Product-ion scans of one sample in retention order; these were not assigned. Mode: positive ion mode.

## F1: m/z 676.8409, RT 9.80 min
MAJOR: [200.953 / 336.924]
MODERATE: [158.964 / 200.778 / 200.908 / 201.964 / 226.951 / 282.909 / 294.940 / 320.864 / 327.181 / 333.947 / 362.924 / 472.888 / 476.272 / 521.303 / 562.868 / 673.533]

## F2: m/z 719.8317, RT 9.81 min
MAJOR: [226.950 / 242.926 / 378.918 / 379.917]
MODERATE: [200.952 / 201.950 / 243.942 / 294.938 / 311.930 / 362.918 / 374.935 / 378.825 / 393.210 / 400.381 / 415.316 / 418.860 / 430.907 / 502.500]

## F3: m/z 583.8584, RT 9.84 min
MAJOR: [158.963 / 226.952]
MODERATE: [200.955 / 242.927 / 244.970 / 264.892 / 264.931 / 294.938 / 311.931 / 379.930 / 381.313 / 386.867 / 397.151 / 446.292 / 447.411 / 473.830 / 475.417 / 490.338]

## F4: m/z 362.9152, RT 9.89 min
MAJOR: [158.966]
MODERATE: [90.977 / 123.104 / 205.079 / 221.119 / 226.955 / 242.060 / 266.859 / 277.079 / 303.157]
MINOR: [227.954 / 343.139 / 347.161]

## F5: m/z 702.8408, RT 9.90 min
MAJOR: [226.952]
MODERATE: [158.964 / 227.957 / 294.939 / 362.927 / 430.916 / 498.909]
MINOR: [91.950 / 135.011 / 236.142 / 242.925 / 250.149 / 295.873 / 336.924 / 352.148 / 431.924 / 655.441 / 699.566]

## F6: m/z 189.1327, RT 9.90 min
MAJOR: [134.096 / 149.120]
MODERATE: [106.064 / 108.908 / 128.961 / 135.102 / 145.083 / 148.119 / 150.121 / 160.117 / 172.106 / 173.129 / 174.125 / 175.118]
MINOR: [147.841 / 158.091]

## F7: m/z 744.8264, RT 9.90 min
MAJOR: [200.953 / 226.953 / 336.930 / 404.920]
MODERATE: [202.956 / 275.145 / 347.221 / 358.880 / 371.890 / 372.201 / 406.924 / 419.309 / 465.223 / 469.987 / 474.940 / 559.447 / 609.409 / 650.899]

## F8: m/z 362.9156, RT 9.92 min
MAJOR: [158.965 / 161.022 / 219.851 / 226.951 / 240.042]
MODERATE: [149.126 / 206.167 / 212.104]

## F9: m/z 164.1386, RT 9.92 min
MAJOR: [134.097 / 135.103 / 148.111]
MODERATE: [91.055 / 118.062 / 120.081 / 136.111 / 149.085 / 149.122 / 150.124]
MINOR: [107.077 / 117.072 / 119.070 / 119.975 / 121.086 / 130.072 / 136.128 / 146.082]

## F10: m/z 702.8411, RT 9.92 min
MAJOR: [226.954 / 294.940 / 362.930]
MODERATE: [158.965 / 430.909]
MINOR: [228.966 / 318.173 / 364.931 / 365.048 / 371.283 / 399.129 / 424.874 / 430.943 / 498.823 / 556.424 / 600.837 / 633.515 / 699.502]

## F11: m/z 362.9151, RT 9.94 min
MAJOR: [158.965 / 226.950]
MODERATE: [90.975 / 121.063 / 138.109 / 149.026 / 203.104 / 207.097 / 217.935 / 230.065 / 361.172 / 361.237]
MINOR: [161.202 / 232.056 / 240.049 / 361.278]

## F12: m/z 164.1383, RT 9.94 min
MAJOR: [120.082 / 134.097 / 135.106]
MODERATE: [122.095 / 136.110 / 146.096 / 147.096 / 148.112 / 149.121]
MINOR: [93.068 / 94.070 / 103.055 / 118.060 / 121.088 / 127.967 / 133.086 / 162.108]

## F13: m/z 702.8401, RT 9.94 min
MAJOR: [226.952]
MODERATE: [158.966 / 294.941 / 362.929]
MINOR: [90.975 / 137.061 / 227.958 / 228.959 / 264.162 / 284.912 / 363.912 / 397.223 / 422.879 / 430.831 / 440.932 / 458.837 / 459.136 / 480.810]

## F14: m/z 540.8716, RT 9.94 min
MAJOR: [200.952]
MODERATE: [158.965 / 197.980 / 202.956 / 270.974]
MINOR: [135.005 / 226.959 / 289.205 / 298.914 / 321.869 / 336.930 / 359.250 / 407.743 / 420.835 / 488.842 / 523.415 / 539.352 / 540.869]

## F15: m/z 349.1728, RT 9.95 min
MAJOR: [136.121 / 142.941 / 160.967 / 204.863 / 219.179 / 220.091 / 249.118 / 333.152 / 347.169]
MODERATE: [234.177 / 321.123 / 324.118]

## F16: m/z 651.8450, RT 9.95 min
MAJOR: [226.950 / 294.939 / 362.924 / 378.920 / 379.923 / 447.897]
MODERATE: [150.068 / 158.961 / 227.960 / 244.967 / 295.938 / 311.917 / 312.040 / 321.169 / 336.931 / 420.892 / 649.367 / 649.914]

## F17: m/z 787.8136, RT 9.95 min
MAJOR: [226.953 / 310.929 / 378.914]
MODERATE: [172.033 / 185.189 / 200.952 / 242.920 / 270.972 / 311.928 / 349.171 / 377.155 / 398.978 / 430.923 / 444.848 / 469.962 / 514.893 / 515.891 / 559.852]

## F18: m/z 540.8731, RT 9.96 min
MAJOR: [135.006 / 200.954]
MODERATE: [90.979 / 158.964 / 216.076 / 226.951 / 233.124 / 261.113 / 265.959 / 268.957 / 278.994 / 291.884 / 337.141 / 340.897 / 459.275 / 499.285 / 507.304 / 523.278]

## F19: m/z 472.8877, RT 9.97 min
MAJOR: [135.002 / 200.952]
MODERATE: [121.076 / 133.980 / 201.959 / 226.958 / 243.946 / 270.974 / 336.928 / 337.163 / 337.934 / 437.282 / 471.331]
MINOR: [216.922 / 295.944 / 324.125 / 470.362 / 471.386]

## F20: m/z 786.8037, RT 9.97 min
MAJOR: [158.968 / 200.951 / 226.951 / 243.937 / 378.915 / 395.903 / 430.915]
MODERATE: [216.925 / 242.941 / 264.899 / 265.966 / 310.888 / 311.939 / 353.093 / 379.910 / 420.875 / 446.907 / 447.936]

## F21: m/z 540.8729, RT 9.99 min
MAJOR: [200.951 / 226.953]
MODERATE: [129.988 / 135.002 / 158.965 / 159.053 / 184.982 / 201.069 / 201.950 / 243.939 / 270.977 / 310.918 / 360.846 / 373.217 / 403.297 / 420.862 / 472.820 / 508.774]

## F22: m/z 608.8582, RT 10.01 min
MAJOR: [200.953 / 226.955 / 336.927 / 404.912]
MODERATE: [158.968 / 201.054 / 202.958 / 270.977 / 294.945 / 356.068 / 359.916 / 362.933 / 397.221 / 472.908 / 605.419 / 606.433 / 607.277 / 607.311]

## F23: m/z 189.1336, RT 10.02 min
MAJOR: [134.097 / 135.100 / 149.121 / 159.090]
MODERATE: [93.069 / 100.964 / 107.085 / 128.961 / 133.089 / 147.105 / 149.145 / 158.098 / 161.118 / 173.110 / 174.124 / 175.127 / 176.145 / 187.127]

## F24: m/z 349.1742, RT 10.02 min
MAJOR: [91.049 / 177.092 / 185.115 / 235.091 / 235.127 / 239.090 / 275.210 / 313.109 / 335.162]

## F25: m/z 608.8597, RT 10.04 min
MAJOR: [200.951]
MODERATE: [135.002 / 151.047 / 158.964 / 270.985 / 336.928 / 446.912]
MINOR: [208.099 / 226.962 / 235.135 / 250.110 / 263.126 / 268.960 / 272.953 / 333.013 / 337.952 / 359.286 / 491.272]

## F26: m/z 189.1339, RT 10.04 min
MAJOR: [134.097 / 149.120]
MODERATE: [135.102 / 148.118 / 174.114]
MINOR: [100.960 / 101.964 / 118.970 / 143.083 / 144.080 / 146.086 / 160.109 / 178.020]

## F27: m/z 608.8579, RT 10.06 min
MAJOR: [200.953 / 226.951 / 336.927 / 404.920 / 472.912]
MODERATE: [90.977 / 191.030 / 226.985 / 227.948 / 265.959 / 267.897 / 268.941 / 268.962 / 269.957 / 337.932 / 362.925 / 456.839 / 511.409]

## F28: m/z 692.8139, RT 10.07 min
MAJOR: [200.951 / 216.921 / 226.952]
MODERATE: [174.951 / 242.934 / 270.978 / 282.947 / 294.934 / 337.163 / 352.906 / 353.918 / 415.869 / 502.872 / 530.881 / 587.863 / 630.543 / 690.462 / 690.539]

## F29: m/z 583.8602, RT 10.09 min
MAJOR: [226.952]
MODERATE: [106.952 / 107.964 / 158.964 / 174.943 / 200.951 / 230.933 / 243.941 / 244.984 / 255.230 / 287.232 / 294.946 / 310.078 / 422.854 / 519.475 / 581.377]
MINOR: [242.928 / 408.893]

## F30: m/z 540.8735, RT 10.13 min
MAJOR: [200.953]
MODERATE: [129.985 / 132.970 / 132.988 / 135.003 / 140.083 / 181.084 / 184.888 / 197.978 / 210.079 / 226.882 / 226.955 / 243.948 / 245.118 / 270.979 / 397.047 / 428.807 / 500.387]

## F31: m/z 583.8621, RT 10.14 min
MAJOR: [226.952 / 243.942]
MODERATE: [158.966 / 159.058 / 174.934 / 227.953 / 242.927 / 259.215 / 294.936 / 362.931 / 378.898 / 378.941 / 381.296 / 398.893 / 425.213 / 439.247 / 463.870 / 515.918]

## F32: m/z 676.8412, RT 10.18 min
MAJOR: [200.954 / 336.928]
MODERATE: [90.975 / 158.963 / 174.948 / 225.213 / 226.952 / 265.969 / 270.976 / 330.943 / 376.977 / 430.932 / 439.153]
MINOR: [190.923 / 269.872 / 293.100 / 408.905 / 553.826]

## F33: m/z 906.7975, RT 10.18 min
MAJOR: [158.964 / 226.952 / 362.924 / 430.916 / 431.913]
MODERATE: [311.155 / 315.184 / 430.971 / 498.892 / 565.275 / 566.762 / 566.885 / 567.018 / 567.862 / 570.949 / 700.355 / 726.271 / 730.729]

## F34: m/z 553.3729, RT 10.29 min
MAJOR: [313.180 / 551.630]
MODERATE: [158.961 / 197.974 / 216.927 / 226.952 / 239.136 / 289.916 / 307.117 / 307.190 / 315.172 / 327.145 / 389.856 / 472.856 / 479.226 / 483.365 / 487.259 / 550.621]

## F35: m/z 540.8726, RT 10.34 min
MAJOR: [200.953]
MODERATE: [129.983 / 135.003 / 158.963 / 184.886 / 202.996 / 226.951 / 235.140 / 238.251 / 241.104 / 265.979 / 270.978 / 288.890 / 298.924 / 315.912 / 537.348 / 539.283]
MINOR: [336.944]

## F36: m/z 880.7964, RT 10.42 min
MAJOR: [226.951 / 505.329 / 608.870 / 609.880]
MODERATE: [90.979 / 158.973 / 260.008 / 430.910 / 431.037 / 472.894 / 498.897 / 540.892 / 605.904 / 647.922 / 677.781 / 747.877 / 791.743 / 793.317]

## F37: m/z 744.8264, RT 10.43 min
MAJOR: [158.963 / 200.954 / 226.951 / 270.978 / 336.931]
MODERATE: [179.100 / 216.913 / 242.940 / 253.116 / 265.959 / 298.917 / 309.206 / 430.910 / 434.892 / 469.935 / 472.869 / 472.911 / 474.962]

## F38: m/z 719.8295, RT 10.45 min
MAJOR: [226.954]
MODERATE: [129.985 / 158.965 / 174.946 / 189.087 / 200.951 / 243.942 / 270.978 / 310.931 / 311.929 / 378.909 / 379.917 / 409.239 / 446.902 / 447.074 / 553.433 / 556.875 / 694.437]

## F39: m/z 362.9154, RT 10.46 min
MAJOR: [158.965 / 226.954]
MODERATE: [90.973 / 133.991 / 162.952 / 171.006 / 176.973 / 193.010 / 207.099 / 230.065 / 231.062 / 243.055 / 295.118 / 361.270]
MINOR: [256.076 / 348.171]

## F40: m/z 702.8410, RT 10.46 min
MAJOR: [226.952]
MODERATE: [158.963 / 294.939 / 362.928]
MINOR: [135.002 / 159.968 / 200.953 / 227.948 / 265.969 / 278.217 / 291.891 / 295.948 / 316.956 / 321.858 / 336.929 / 416.855 / 430.910 / 624.844]

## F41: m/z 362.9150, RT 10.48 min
MAJOR: [90.978 / 126.972 / 158.964 / 176.069 / 226.957 / 230.065 / 231.111 / 240.058 / 361.236]
MODERATE: [220.150 / 233.806 / 249.159 / 254.239 / 269.065 / 293.151 / 305.216 / 308.283 / 348.175]

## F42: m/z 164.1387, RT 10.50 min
MAJOR: [120.079 / 134.098 / 135.104]
MODERATE: [107.072 / 121.088 / 136.107 / 148.111 / 149.119 / 150.123]
MINOR: [94.067 / 105.068 / 119.077 / 122.093 / 133.083 / 139.975 / 146.096 / 147.099 / 162.105]

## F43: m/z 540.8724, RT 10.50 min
MAJOR: [200.951]
MODERATE: [158.963 / 197.986 / 226.956 / 243.940]
MINOR: [129.983 / 177.084 / 228.962 / 243.101 / 265.960 / 270.984 / 272.921 / 378.919 / 423.108 / 444.415 / 446.894 / 480.290 / 507.820]

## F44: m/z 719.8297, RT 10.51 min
MAJOR: [226.951 / 242.928 / 243.944 / 311.930 / 446.911]
MODERATE: [158.965 / 200.957 / 310.931 / 377.031 / 378.927 / 379.935 / 424.882 / 430.929 / 441.144 / 534.836 / 624.794 / 666.832 / 681.455]

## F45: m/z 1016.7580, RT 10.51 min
MAJOR: [226.951 / 542.926]
MODERATE: [174.940 / 287.964 / 294.939 / 313.141 / 319.228 / 336.937 / 359.148 / 404.919 / 469.928 / 474.932 / 540.900 / 673.845 / 676.853 / 736.789 / 758.281 / 813.825]

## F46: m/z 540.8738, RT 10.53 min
MAJOR: [200.953]
MODERATE: [130.990 / 135.007 / 158.962 / 197.977 / 203.018 / 226.953 / 243.940 / 461.201]
MINOR: [158.983 / 159.966 / 224.207 / 265.966 / 283.261 / 293.167 / 378.930 / 385.244 / 539.319]

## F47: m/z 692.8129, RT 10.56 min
MAJOR: [158.964 / 216.927 / 226.950 / 336.928]
MODERATE: [135.020 / 200.951 / 201.953 / 242.930 / 284.907 / 309.268 / 311.284 / 340.904 / 353.920 / 361.130 / 404.934 / 420.883 / 421.891 / 668.945]

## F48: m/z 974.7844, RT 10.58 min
MAJOR: [226.953 / 430.912 / 498.904 / 566.885]
MODERATE: [158.961 / 294.946 / 362.928 / 393.088 / 431.914 / 489.889 / 490.880 / 568.971 / 582.879 / 625.858 / 632.858 / 634.861 / 668.847 / 702.868]

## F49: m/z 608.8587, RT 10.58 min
MAJOR: [200.954]
MODERATE: [138.027 / 201.955 / 202.961 / 216.925 / 226.952 / 244.923 / 249.158 / 253.107 / 268.960 / 269.969 / 270.270 / 270.975 / 293.143 / 336.925 / 378.913 / 380.959 / 573.847]

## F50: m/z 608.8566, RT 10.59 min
MAJOR: [200.953 / 226.953]
MODERATE: [123.042 / 135.002 / 268.935 / 270.981 / 336.929 / 394.905]
MINOR: [136.005 / 159.971 / 242.943 / 244.979 / 258.144 / 333.166 / 381.293 / 453.824 / 516.928 / 584.832]

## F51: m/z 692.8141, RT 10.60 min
MAJOR: [158.967 / 200.951 / 216.920 / 226.951 / 265.968]
MODERATE: [179.079 / 251.129 / 282.074 / 286.924 / 290.953 / 291.167 / 297.240 / 334.242 / 336.918 / 352.904 / 420.871 / 430.905 / 690.499]

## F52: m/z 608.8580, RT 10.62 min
MAJOR: [200.952]
MODERATE: [121.059 / 158.964 / 197.973 / 226.954 / 243.943 / 250.880 / 265.960 / 270.978 / 336.925 / 362.929 / 366.906 / 404.919 / 430.926 / 472.926]
MINOR: [103.014 / 129.989 / 338.187]

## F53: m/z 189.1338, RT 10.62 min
MAJOR: [134.096 / 149.118]
MODERATE: [102.968 / 130.065 / 135.098 / 150.128 / 160.113 / 173.103 / 174.125]
MINOR: [106.064 / 117.061 / 119.070 / 131.045 / 132.079 / 172.119]

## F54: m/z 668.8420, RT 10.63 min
MAJOR: [226.951]
MODERATE: [158.964 / 270.971 / 352.884 / 362.920 / 362.971 / 394.884 / 421.893 / 430.917 / 467.278 / 498.928 / 511.878 / 531.890 / 566.891 / 574.793 / 631.128 / 637.800 / 665.481]

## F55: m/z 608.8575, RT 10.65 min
MAJOR: [200.955 / 226.951]
MODERATE: [158.965 / 198.064 / 270.971 / 310.934 / 336.925 / 495.319]
MINOR: [132.993 / 135.004 / 201.957 / 227.970 / 252.899 / 265.952 / 316.263 / 404.917 / 447.903 / 479.907]

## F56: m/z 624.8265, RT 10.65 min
MAJOR: [200.952 / 216.924 / 226.952]
MODERATE: [120.004 / 129.988 / 198.956 / 217.947 / 218.915 / 249.102 / 288.001 / 288.059 / 337.927 / 348.197 / 352.901 / 353.925 / 436.888 / 557.313 / 559.518]

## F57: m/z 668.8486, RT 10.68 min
MAJOR: [158.964 / 226.951]
MODERATE: [115.078 / 216.919 / 243.946 / 266.960 / 311.938 / 336.926 / 355.893 / 394.883 / 396.884 / 430.908 / 446.894 / 551.814 / 566.881 / 567.923 / 571.467 / 601.559]

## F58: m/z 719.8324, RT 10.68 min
MAJOR: [226.950]
MODERATE: [158.963 / 200.953 / 202.964 / 216.922 / 229.010 / 243.942 / 244.217 / 244.981 / 294.939 / 326.919 / 337.920 / 338.947 / 379.903 / 430.908 / 556.859 / 648.609 / 650.407]

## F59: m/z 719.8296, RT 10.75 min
MAJOR: [226.950 / 430.914]
MODERATE: [120.982 / 132.986 / 158.967 / 197.974 / 207.099 / 275.131 / 294.935 / 338.945 / 431.921 / 446.890 / 447.900 / 514.911 / 536.955 / 583.881 / 634.875 / 648.570]

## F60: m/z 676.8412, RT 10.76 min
MAJOR: [200.952 / 336.928 / 404.918 / 472.903]
MODERATE: [158.962 / 226.952 / 265.959 / 271.975 / 338.923 / 362.935 / 381.290 / 400.920 / 430.923 / 474.949 / 525.374 / 540.893 / 559.484 / 609.399]

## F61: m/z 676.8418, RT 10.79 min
MAJOR: [200.950 / 226.949 / 336.929 / 362.926 / 404.915 / 472.910 / 608.882]
MODERATE: [135.004 / 265.960 / 270.979 / 294.931 / 302.990 / 437.206 / 446.889 / 474.947 / 542.809 / 542.957 / 566.903]

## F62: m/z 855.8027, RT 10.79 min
MAJOR: [226.952 / 447.908 / 514.896]
MODERATE: [158.970 / 227.953 / 242.927 / 311.932 / 320.220 / 329.247 / 336.935 / 378.917 / 404.907 / 462.886 / 473.891 / 482.149 / 515.902 / 626.819 / 774.821]

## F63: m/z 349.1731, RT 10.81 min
MAJOR: [245.128 / 317.161]

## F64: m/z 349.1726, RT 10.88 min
MAJOR: [144.936 / 179.068 / 185.056 / 218.034 / 219.196 / 226.040 / 246.179 / 293.136 / 332.182 / 347.164]
MODERATE: [220.128]

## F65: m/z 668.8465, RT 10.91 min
MAJOR: [226.953 / 430.919]
MODERATE: [191.126 / 223.097 / 227.963 / 265.972 / 362.930 / 381.293 / 394.896 / 395.930 / 413.266 / 465.218 / 478.882 / 507.182 / 539.328 / 563.832 / 565.345 / 667.345]

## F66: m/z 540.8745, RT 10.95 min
MAJOR: [200.952 / 226.953 / 270.978 / 336.925]
MODERATE: [158.964 / 207.136 / 242.934 / 250.158 / 265.960 / 268.943 / 277.182 / 329.883 / 362.919 / 372.154 / 388.254 / 407.289 / 430.900]
MINOR: [515.879]

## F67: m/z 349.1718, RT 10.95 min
MAJOR: [221.110 / 226.044 / 232.059 / 291.171 / 293.167 / 333.097 / 347.173 / 347.261]

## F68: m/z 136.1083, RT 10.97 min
MAJOR: [120.081 / 121.089 / 136.112]
MODERATE: [106.066 / 122.092 / 134.097]
MINOR: [103.058 / 105.059 / 107.074 / 120.106]

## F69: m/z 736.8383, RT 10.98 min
MAJOR: [226.952]
MODERATE: [158.968 / 200.965 / 227.952 / 237.146 / 268.115 / 305.145 / 324.935 / 336.923 / 362.925 / 396.889 / 430.922 / 431.929 / 463.918 / 465.343 / 498.897 / 502.875 / 566.899]

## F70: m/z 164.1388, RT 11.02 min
MAJOR: [134.097 / 135.104]
MODERATE: [94.067 / 107.069 / 107.087 / 108.069 / 108.088 / 119.074 / 120.080 / 121.086 / 122.097 / 134.995 / 135.020 / 136.111 / 146.081 / 148.112 / 149.119 / 150.121]

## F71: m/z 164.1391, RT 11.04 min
MAJOR: [134.096 / 135.105 / 149.119]
MODERATE: [120.080 / 121.081 / 136.107 / 148.112 / 148.136]
MINOR: [106.066 / 119.070 / 122.094 / 145.075 / 146.098 / 150.121 / 153.076]

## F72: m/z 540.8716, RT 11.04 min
MAJOR: [200.953]
MODERATE: [130.960 / 132.986 / 135.003 / 149.019 / 158.967 / 181.089 / 187.081 / 194.092 / 197.971 / 201.964 / 216.919 / 226.951 / 239.115 / 268.957 / 270.977 / 323.040 / 504.827]

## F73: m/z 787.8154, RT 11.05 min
MAJOR: [226.952 / 362.924]
MODERATE: [135.002 / 243.943 / 310.926 / 311.928 / 378.919 / 404.974 / 445.871 / 446.908 / 447.898 / 447.926 / 456.345 / 463.199 / 515.891 / 546.804 / 580.910 / 669.161]

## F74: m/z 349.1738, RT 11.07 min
MAJOR: [240.048 / 242.050 / 263.162 / 325.089 / 347.220]

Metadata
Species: Acropora yongei
MS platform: maXis
Run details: method: C18 UPLC, positive ESI, maXis Q-TOF; material: coral tissue extract; extract: 70% methanol
Study: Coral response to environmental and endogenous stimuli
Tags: coral, bleaching, growth, ontogeny
